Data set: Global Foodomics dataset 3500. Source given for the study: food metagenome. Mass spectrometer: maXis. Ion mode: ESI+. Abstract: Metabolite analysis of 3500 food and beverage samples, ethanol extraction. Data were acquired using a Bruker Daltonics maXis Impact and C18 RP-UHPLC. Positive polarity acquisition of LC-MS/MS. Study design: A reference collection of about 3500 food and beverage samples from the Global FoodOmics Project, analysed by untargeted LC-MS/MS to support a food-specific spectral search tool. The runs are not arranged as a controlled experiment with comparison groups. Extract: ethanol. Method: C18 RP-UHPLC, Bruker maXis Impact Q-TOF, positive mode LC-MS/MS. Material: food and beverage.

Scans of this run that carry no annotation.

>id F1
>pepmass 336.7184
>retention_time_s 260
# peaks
{84.081, 13};{86.097, 25};{129.102, 100};{130.105, 9};{169.096, 5};{186.124, 26};{197.125, 5};{204.135, 5}
{260.196, 8};{317.219, 8}
END

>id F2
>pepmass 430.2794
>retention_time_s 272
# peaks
{164.082, 5};{165.091, 66};{166.096, 5};{306.212, 6};{366.227, 13};{367.220, 5};{412.272, 100};{413.219, 5}
{413.272, 29};{430.280, 14}
END

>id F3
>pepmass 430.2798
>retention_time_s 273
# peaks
{164.081, 3};{165.091, 49};{166.095, 4};{264.199, 4};{366.228, 9};{394.256, 4};{412.271, 100};{413.275, 18}
{414.270, 6};{430.281, 19}
END

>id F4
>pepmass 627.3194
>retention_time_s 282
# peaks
{159.095, 5};{186.123, 12};{415.988, 3};{477.993, 3};{541.010, 4};{542.013, 10};{560.018, 7};{623.041, 4}
{624.033, 100};{625.034, 15}
END

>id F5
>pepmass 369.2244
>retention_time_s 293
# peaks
{84.080, 5};{296.132, 18};{369.226, 100}
END

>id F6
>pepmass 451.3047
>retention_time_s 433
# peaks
{337.272, 10};{451.303, 100}
END

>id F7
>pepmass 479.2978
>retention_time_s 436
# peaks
{309.168, 3};{363.215, 7};{381.226, 27};{382.221, 3};{479.297, 100}
END

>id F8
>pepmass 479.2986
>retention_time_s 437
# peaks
{309.162, 5};{381.222, 11};{405.268, 3};{479.299, 100}
END

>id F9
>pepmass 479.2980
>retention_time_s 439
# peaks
{309.163, 4};{327.178, 2};{363.213, 3};{381.226, 15};{382.229, 4};{405.257, 3};{479.299, 100}
END

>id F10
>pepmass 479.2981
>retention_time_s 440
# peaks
{309.166, 2};{363.220, 3};{364.217, 2};{381.225, 20};{382.233, 5};{479.297, 100}
END

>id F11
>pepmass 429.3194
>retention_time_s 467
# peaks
{165.091, 19};{166.094, 4};{225.184, 3};{335.188, 2};{429.318, 100}
END

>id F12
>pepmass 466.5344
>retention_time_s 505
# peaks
{242.288, 4};{311.292, 10};{313.269, 4};{368.349, 15};{466.534, 100}
END
